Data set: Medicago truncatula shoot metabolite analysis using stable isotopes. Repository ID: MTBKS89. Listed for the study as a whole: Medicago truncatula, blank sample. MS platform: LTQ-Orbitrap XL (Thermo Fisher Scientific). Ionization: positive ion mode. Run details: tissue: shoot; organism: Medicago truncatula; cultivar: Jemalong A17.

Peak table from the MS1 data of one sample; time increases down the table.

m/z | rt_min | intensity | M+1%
461.200 | 27.21 | 1.3e5 | -
1075.533 | 27.21 | 1.3e5 | -
1234.623 | 27.21 | 1.2e5 | -
1217.597 | 27.21 | 1.2e5 | -
1207.575 | 27.21 | 1.1e5 | -
623.265 | 27.21 | 1.1e5 | -
535.122 | 27.24 | 1.8e5 | 25
125.986 | 27.24 | 1.7e5 | -
167.013 | 27.28 | 2.6e5 | 7
777.369 | 27.28 | 2.3e5 | -
611.342 | 27.28 | 2.2e5 | 34
542.270 | 27.28 | 1.8e5 | -
609.337 | 27.28 | 1.1e5 | -
184.003 | 27.28 | 1.0e5 | -
500.271 | 27.32 | 3.8e5 | -
773.171 | 27.32 | 1.9e5 | 40
505.226 | 27.32 | 1.7e5 | -
885.362 | 27.32 | 1.4e5 | -
113.096 | 27.32 | 1.4e5 | -
262.101 | 27.32 | 1.1e5 | -
443.216 | 27.40 | 2.0e5 | -
974.496 | 27.40 | 1.3e5 | 56
665.390 | 27.40 | 1.2e5 | -
675.411 | 27.40 | 9.7e4 | -
737.358 | 27.44 | 4.1e5 | -
759.340 | 27.44 | 4.0e5 | 39
752.380 | 27.44 | 3.7e5 | 32
1103.526 | 27.44 | 2.1e5 | 53
811.412 | 27.44 | 2.0e5 | 47
757.336 | 27.44 | 1.7e5 | -
388.156 | 27.44 | 1.6e5 | -
735.354 | 27.44 | 1.6e5 | -
839.480 | 27.44 | 1.4e5 | -
615.353 | 27.44 | 1.3e5 | 33
575.305 | 27.44 | 1.3e5 | -
837.476 | 27.44 | 1.3e5 | -
551.154 | 27.48 | 6.4e5 | 27
457.332 | 27.48 | 5.8e5 | 33
549.150 | 27.48 | 2.7e5 | -
661.359 | 27.48 | 1.4e5 | -
637.262 | 27.48 | 1.3e5 | -
649.395 | 27.48 | 1.2e5 | 44
1111.494 | 27.52 | 4.7e5 | 66
570.246 | 27.52 | 3.3e5 | 47
569.244 | 27.52 | 2.6e5 | 51
1235.571 | 27.52 | 1.4e5 | -
1117.507 | 27.52 | 1.0e5 | -
679.370 | 27.56 | 6.3e5 | 39
969.496 | 27.56 | 6.1e5 | 46
1116.560 | 27.56 | 5.7e5 | 63
584.747 | 27.56 | 5.3e5 | 56
967.491 | 27.56 | 4.9e5 | 50
1097.530 | 27.56 | 4.3e5 | 65
517.135 | 27.56 | 4.0e5 | 29
590.760 | 27.56 | 3.9e5 | 43
465.349 | 27.56 | 3.6e5 | 33
1114.556 | 27.56 | 3.2e5 | 63
513.359 | 27.56 | 3.2e5 | 31
837.453 | 27.56 | 3.2e5 | 36
965.487 | 27.56 | 2.9e5 | 46
1123.520 | 27.56 | 2.8e5 | 51
691.395 | 27.56 | 2.8e5 | 39
589.757 | 27.56 | 2.7e5 | 59
463.344 | 27.56 | 2.6e5 | 29
835.449 | 27.56 | 2.6e5 | 41
689.391 | 27.56 | 2.4e5 | 52
1121.516 | 27.56 | 2.4e5 | 53
1119.511 | 27.56 | 1.9e5 | 62
511.354 | 27.56 | 1.8e5 | 40
1095.525 | 27.56 | 1.8e5 | 64
568.242 | 27.56 | 1.6e5 | 48
588.755 | 27.56 | 1.5e5 | 67
687.387 | 27.56 | 1.5e5 | 41
833.445 | 27.56 | 1.4e5 | 47
1104.549 | 27.56 | 1.4e5 | -
1112.552 | 27.56 | 1.3e5 | 68
963.483 | 27.56 | 1.2e5 | -
461.340 | 27.56 | 1.1e5 | 27
921.449 | 27.56 | 1.0e5 | 36
805.185 | 27.56 | 9.4e4 | 40
858.449 | 27.60 | 1.5e5 | -
318.147 | 27.60 | 1.1e5 | -
1087.559 | 27.68 | 3.1e5 | 51
1085.555 | 27.68 | 2.8e5 | 51
1102.581 | 27.68 | 1.9e5 | 52
562.254 | 27.68 | 1.8e5 | 51
563.257 | 27.68 | 1.7e5 | 55
1083.551 | 27.68 | 1.7e5 | 52
443.217 | 27.68 | 1.4e5 | -
1100.577 | 27.68 | 1.1e5 | -
627.294 | 27.68 | 1.0e5 | 32
953.512 | 27.68 | 9.7e4 | 51
469.229 | 27.71 | 4.1e5 | 26
486.255 | 27.71 | 3.8e5 | 24
453.222 | 27.71 | 2.5e5 | -
491.211 | 27.71 | 1.9e5 | 23
211.049 | 27.71 | 1.9e5 | -
363.154 | 27.71 | 1.7e5 | -
223.179 | 27.71 | 1.6e5 | -
710.291 | 27.71 | 1.6e5 | -
397.159 | 27.71 | 1.4e5 | -
379.160 | 27.71 | 1.3e5 | -
255.093 | 27.71 | 1.1e5 | -
516.291 | 27.71 | 9.6e4 | -
1075.534 | 27.75 | 2.4e5 | 55
709.187 | 27.75 | 1.6e5 | 29
610.358 | 27.79 | 6.3e5 | 33
613.309 | 27.79 | 2.9e5 | 29
608.353 | 27.79 | 2.5e5 | 29
297.130 | 27.79 | 1.8e5 | 25
287.237 | 27.79 | 1.1e5 | -
307.137 | 27.79 | 1.1e5 | -
555.306 | 27.82 | 2.8e5 | 29
305.248 | 27.82 | 2.6e5 | -
325.263 | 27.82 | 1.1e5 | -
553.301 | 27.82 | 1.0e5 | -
615.353 | 27.86 | 5.8e5 | 38
976.444 | 27.86 | 5.0e5 | 104
633.364 | 27.86 | 4.9e5 | 34
649.395 | 27.86 | 4.6e5 | 37
781.438 | 27.86 | 3.4e5 | 46
391.166 | 27.86 | 3.2e5 | 23
485.327 | 27.86 | 2.5e5 | 31
465.349 | 27.86 | 2.4e5 | -
331.145 | 27.86 | 2.2e5 | -
635.380 | 27.86 | 2.1e5 | 42
108.278 | 27.86 | 2.1e5 | -
986.525 | 27.86 | 2.1e5 | 47
106.386 | 27.86 | 2.1e5 | -
969.496 | 27.86 | 2.1e5 | -
691.395 | 27.86 | 1.9e5 | 37
389.162 | 27.86 | 1.8e5 | 25
696.396 | 27.86 | 1.5e5 | 35
329.141 | 27.86 | 1.4e5 | -
439.321 | 27.86 | 1.4e5 | 33
689.391 | 27.86 | 1.3e5 | -
502.275 | 27.86 | 1.3e5 | -
674.257 | 27.86 | 1.2e5 | 35
837.453 | 27.86 | 1.2e5 | -
1016.507 | 27.86 | 1.2e5 | 59
421.311 | 27.86 | 1.2e5 | 41
967.492 | 27.86 | 1.1e5 | 76
108.389 | 27.86 | 1.1e5 | -
106.497 | 27.86 | 1.0e5 | -
643.349 | 27.86 | 9.7e4 | 35
665.390 | 27.90 | 3.0e5 | 39
1041.423 | 27.90 | 2.5e5 | 43
515.363 | 27.90 | 2.0e5 | -
637.290 | 27.90 | 1.9e5 | 35
635.285 | 27.90 | 1.6e5 | 39
515.382 | 27.90 | 1.6e5 | 34
279.108 | 27.90 | 1.4e5 | -
542.281 | 27.97 | 4.0e5 | 26
943.491 | 27.97 | 3.8e5 | 48
955.516 | 27.97 | 3.8e5 | 50
953.512 | 27.97 | 2.2e5 | 52
960.517 | 27.97 | 1.7e5 | -
547.237 | 27.97 | 1.4e5 | -
282.104 | 27.97 | 1.0e5 | -
525.255 | 27.97 | 1.0e5 | -
977.510 | 28.00 | 4.8e5 | 50
972.543 | 28.00 | 1.5e5 | -
1221.592 | 28.04 | 1.2e5 | 69
1106.539 | 28.04 | 1.1e5 | -
1089.512 | 28.04 | 9.5e4 | -
1002.491 | 28.12 | 5.3e5 | 53
997.491 | 28.12 | 3.6e5 | 47
512.210 | 28.12 | 3.4e5 | 48
995.487 | 28.12 | 2.6e5 | 49
1007.447 | 28.12 | 2.0e5 | 54
528.266 | 28.12 | 1.5e5 | -
1014.517 | 28.12 | 1.2e5 | -
961.526 | 28.16 | 4.6e5 | 52
967.541 | 28.16 | 4.5e5 | 46
965.537 | 28.16 | 2.9e5 | 58
957.506 | 28.16 | 1.8e5 | 56
472.236 | 28.16 | 9.5e4 | -
530.318 | 28.20 | 1.9e5 | -
983.511 | 28.24 | 3.9e5 | 45
845.340 | 28.24 | 3.0e5 | 35
981.507 | 28.24 | 2.2e5 | 65
971.486 | 28.24 | 1.7e5 | 43
714.357 | 28.24 | 1.4e5 | -
1000.538 | 28.24 | 1.4e5 | 52
843.336 | 28.24 | 1.3e5 | -
511.233 | 28.24 | 1.2e5 | -
566.281 | 28.24 | 1.1e5 | 23
430.154 | 28.24 | 1.1e5 | -
510.231 | 28.24 | 9.6e4 | -
712.353 | 28.24 | 9.5e4 | -
257.070 | 28.28 | 6.3e5 | 18
823.358 | 28.28 | 5.4e5 | 35
838.381 | 28.28 | 3.7e5 | 38
431.156 | 28.28 | 2.4e5 | -
821.354 | 28.28 | 2.2e5 | 39
184.003 | 28.28 | 1.2e5 | -
255.065 | 28.28 | 9.7e4 | -
500.271 | 28.36 | 4.7e5 | 19
505.226 | 28.36 | 2.0e5 | -
337.128 | 28.36 | 2.0e5 | -
465.233 | 28.36 | 1.4e5 | -
483.244 | 28.36 | 1.1e5 | -
339.133 | 28.36 | 1.0e5 | -
374.170 | 28.36 | 9.5e4 | -
944.449 | 28.39 | 9.4e4 | -
318.147 | 28.39 | 9.3e4 | -
560.225 | 28.42 | 2.8e5 | 29
335.176 | 28.42 | 1.9e5 | 20
558.221 | 28.42 | 1.6e5 | -
333.172 | 28.42 | 1.2e5 | -
729.398 | 28.42 | 1.1e5 | 38
580.261 | 28.42 | 1.0e5 | -
727.394 | 28.42 | 1.0e5 | -
565.180 | 28.42 | 9.2e4 | -
217.055 | 28.45 | 1.1e5 | -
663.292 | 28.47 | 3.9e5 | 43
442.241 | 28.47 | 3.6e5 | -
442.217 | 28.47 | 2.9e5 | -
442.212 | 28.47 | 2.9e5 | -
1091.497 | 28.47 | 2.7e5 | 53
500.235 | 28.47 | 1.9e5 | 26
1089.492 | 28.47 | 1.8e5 | 56
447.196 | 28.47 | 1.3e5 | -
233.080 | 28.47 | 1.2e5 | -
447.170 | 28.47 | 1.1e5 | -
196.548 | 28.47 | 9.7e4 | -
871.380 | 28.50 | 5.7e5 | 36
299.113 | 28.50 | 4.9e5 | 17
305.124 | 28.50 | 4.8e5 | 18
353.145 | 28.50 | 4.3e5 | 21
463.158 | 28.50 | 4.2e5 | 19
143.034 | 28.50 | 3.7e5 | -
497.115 | 28.50 | 3.6e5 | 17
293.087 | 28.50 | 3.5e5 | 13
275.077 | 28.50 | 3.4e5 | 11
195.102 | 28.50 | 3.2e5 | -
105.018 | 28.50 | 2.7e5 | -
1080.469 | 28.50 | 2.5e5 | 99
655.246 | 28.50 | 2.4e5 | 35
479.104 | 28.50 | 2.4e5 | -
981.519 | 28.50 | 2.2e5 | 48
407.192 | 28.50 | 2.1e5 | 22
617.194 | 28.50 | 2.0e5 | -
973.502 | 28.50 | 2.0e5 | 59
219.050 | 28.50 | 2.0e5 | -
290.087 | 28.50 | 1.9e5 | -
229.035 | 28.50 | 1.7e5 | -
281.102 | 28.50 | 1.7e5 | -
145.050 | 28.50 | 1.7e5 | -
311.098 | 28.50 | 1.6e5 | -
153.091 | 28.50 | 1.5e5 | -
175.026 | 28.50 | 1.5e5 | 36
1273.593 | 28.50 | 1.4e5 | 72
213.040 | 28.50 | 1.4e5 | -
893.361 | 28.50 | 1.4e5 | 45
359.095 | 28.50 | 1.4e5 | -
484.240 | 28.50 | 1.4e5 | -
110.557 | 28.50 | 1.2e5 | -
115.039 | 28.50 | 1.2e5 | -
461.093 | 28.50 | 1.2e5 | -
793.335 | 28.50 | 1.1e5 | -
103.075 | 28.50 | 1.1e5 | -
664.260 | 28.50 | 1.1e5 | 74
215.561 | 28.50 | 1.1e5 | -
375.166 | 28.50 | 1.0e5 | -
691.267 | 28.50 | 9.6e4 | -
979.515 | 28.50 | 9.3e4 | 63
195.546 | 28.53 | 5.6e5 | 20
416.145 | 28.53 | 1.8e5 | 25
840.386 | 28.53 | 1.4e5 | 48
442.247 | 28.53 | 1.3e5 | -
319.103 | 28.53 | 1.3e5 | -
442.256 | 28.53 | 1.2e5 | -
539.246 | 28.53 | 1.1e5 | -
406.056 | 28.53 | 9.8e4 | -
463.149 | 28.55 | 4.6e5 | 21
203.057 | 28.55 | 4.1e5 | 15
887.344 | 28.55 | 2.5e5 | 53
442.201 | 28.55 | 1.4e5 | -
537.138 | 28.55 | 1.0e5 | 37
1095.599 | 28.61 | 1.2e5 | 49
837.465 | 28.64 | 3.0e5 | 47
835.460 | 28.64 | 2.0e5 | 50
396.212 | 28.64 | 9.6e4 | -
639.305 | 28.75 | 3.1e5 | 34
1069.523 | 28.75 | 2.0e5 | 42
637.301 | 28.75 | 1.8e5 | 38
1067.519 | 28.75 | 1.5e5 | 41
493.215 | 28.78 | 6.1e5 | 24
469.228 | 28.78 | 2.6e5 | 24
453.222 | 28.78 | 1.6e5 | -
486.255 | 28.78 | 1.4e5 | -
491.210 | 28.78 | 1.0e5 | -
255.093 | 28.78 | 9.7e4 | 25
177.149 | 28.82 | 4.7e5 | 10
866.424 | 28.82 | 2.7e5 | 37
425.202 | 28.82 | 2.7e5 | 21
444.176 | 28.82 | 1.6e5 | 41
871.379 | 28.82 | 1.4e5 | -
212.062 | 28.82 | 1.2e5 | -
509.155 | 28.82 | 1.1e5 | 25
215.561 | 28.85 | 2.3e5 | 17
1089.548 | 28.89 | 1.8e5 | 55
321.181 | 28.89 | 1.2e5 | -
965.537 | 28.89 | 1.0e5 | 41
334.284 | 28.89 | 9.8e4 | -
601.382 | 28.92 | 2.8e5 | 31
599.377 | 28.92 | 1.5e5 | 38
616.318 | 28.92 | 9.5e4 | -
102.034 | 28.96 | 4.2e5 | -
1125.561 | 28.96 | 2.7e5 | 55
1117.543 | 28.96 | 1.8e5 | 54
1123.556 | 28.96 | 1.6e5 | 62
158.003 | 28.96 | 1.2e5 | -
132.004 | 28.96 | 1.1e5 | -
840.411 | 28.96 | 1.0e5 | -
551.361 | 28.96 | 9.8e4 | -
939.496 | 29.00 | 2.0e5 | 49
937.492 | 29.00 | 1.1e5 | -
956.523 | 29.00 | 9.4e4 | -
269.125 | 29.08 | 1.6e5 | 14
292.201 | 29.08 | 1.4e5 | -
229.132 | 29.08 | 1.2e5 | 15
965.522 | 29.08 | 1.1e5 | 47
357.155 | 29.11 | 6.4e5 | 18
374.181 | 29.11 | 6.1e5 | 18
379.137 | 29.11 | 3.0e5 | 18
235.133 | 29.11 | 2.2e5 | -
589.311 | 29.11 | 2.0e5 | 29
253.144 | 29.11 | 1.2e5 | -
715.322 | 29.11 | 9.7e4 | 33
530.318 | 29.15 | 2.4e5 | 26
442.229 | 29.19 | 6.0e5 | 20
447.184 | 29.19 | 3.6e5 | 19
514.233 | 29.19 | 1.8e5 | 25
523.159 | 29.19 | 1.4e5 | -
177.149 | 29.19 | 1.2e5 | -
463.149 | 29.19 | 9.8e4 | -
519.242 | 29.23 | 3.1e5 | 26
593.305 | 29.23 | 2.2e5 | 27
591.300 | 29.23 | 1.6e5 | -
599.348 | 29.23 | 1.4e5 | 31
615.287 | 29.23 | 1.3e5 | -
977.488 | 29.23 | 1.1e5 | 50
608.327 | 29.23 | 1.0e5 | -
514.287 | 29.23 | 9.6e4 | -
761.401 | 29.26 | 1.5e5 | 49
599.367 | 29.26 | 1.5e5 | 35
610.331 | 29.26 | 1.3e5 | -
759.397 | 29.26 | 1.3e5 | 40
597.344 | 29.26 | 1.1e5 | 41
723.375 | 29.26 | 9.3e4 | -
555.137 | 29.34 | 1.0e5 | -
485.248 | 29.42 | 3.7e5 | 25
502.275 | 29.42 | 1.5e5 | 24
184.003 | 29.42 | 1.3e5 | -
483.244 | 29.42 | 1.2e5 | -
507.230 | 29.42 | 1.2e5 | 18
172.153 | 29.46 | 1.4e5 | 21
839.458 | 29.49 | 1.4e5 | 55
837.453 | 29.49 | 1.1e5 | -
856.484 | 29.49 | 9.7e4 | -
593.331 | 29.53 | 1.5e5 | 27
484.240 | 29.53 | 1.4e5 | -
591.327 | 29.53 | 1.3e5 | 29
571.205 | 29.53 | 1.3e5 | 27
486.244 | 29.53 | 1.2e5 | -
588.231 | 29.53 | 1.1e5 | -
961.515 | 29.53 | 1.1e5 | 40
963.519 | 29.57 | 2.2e5 | 46
957.506 | 29.57 | 1.7e5 | 55
526.196 | 29.57 | 1.4e5 | 30
573.316 | 29.57 | 1.0e5 | 33
599.367 | 29.65 | 2.2e5 | 37
597.362 | 29.65 | 1.5e5 | 33
483.269 | 29.65 | 9.6e4 | -
979.503 | 29.69 | 1.5e5 | 56
977.499 | 29.69 | 1.0e5 | 47
485.248 | 29.76 | 2.5e5 | -
502.275 | 29.76 | 1.7e5 | 21
507.230 | 29.76 | 1.1e5 | -
713.336 | 29.80 | 1.5e5 | 39
708.381 | 29.80 | 9.8e4 | -
284.149 | 29.84 | 1.4e5 | -
556.207 | 29.88 | 6.0e5 | 29
554.203 | 29.88 | 3.3e5 | 31
674.324 | 29.88 | 2.4e5 | 31
1107.550 | 29.92 | 5.9e5 | 61
1105.546 | 29.92 | 2.4e5 | 59
757.362 | 29.92 | 2.3e5 | 35
752.407 | 29.92 | 1.8e5 | 38
1103.542 | 29.92 | 1.4e5 | 45
983.508 | 29.96 | 1.6e5 | 53
520.754 | 29.96 | 1.4e5 | 55
523.760 | 29.96 | 1.2e5 | 37
989.521 | 29.96 | 1.1e5 | 50
682.275 | 29.96 | 1.0e5 | 38
959.522 | 30.00 | 4.4e5 | 48
425.179 | 30.00 | 3.5e5 | 21
796.433 | 30.00 | 2.2e5 | 33
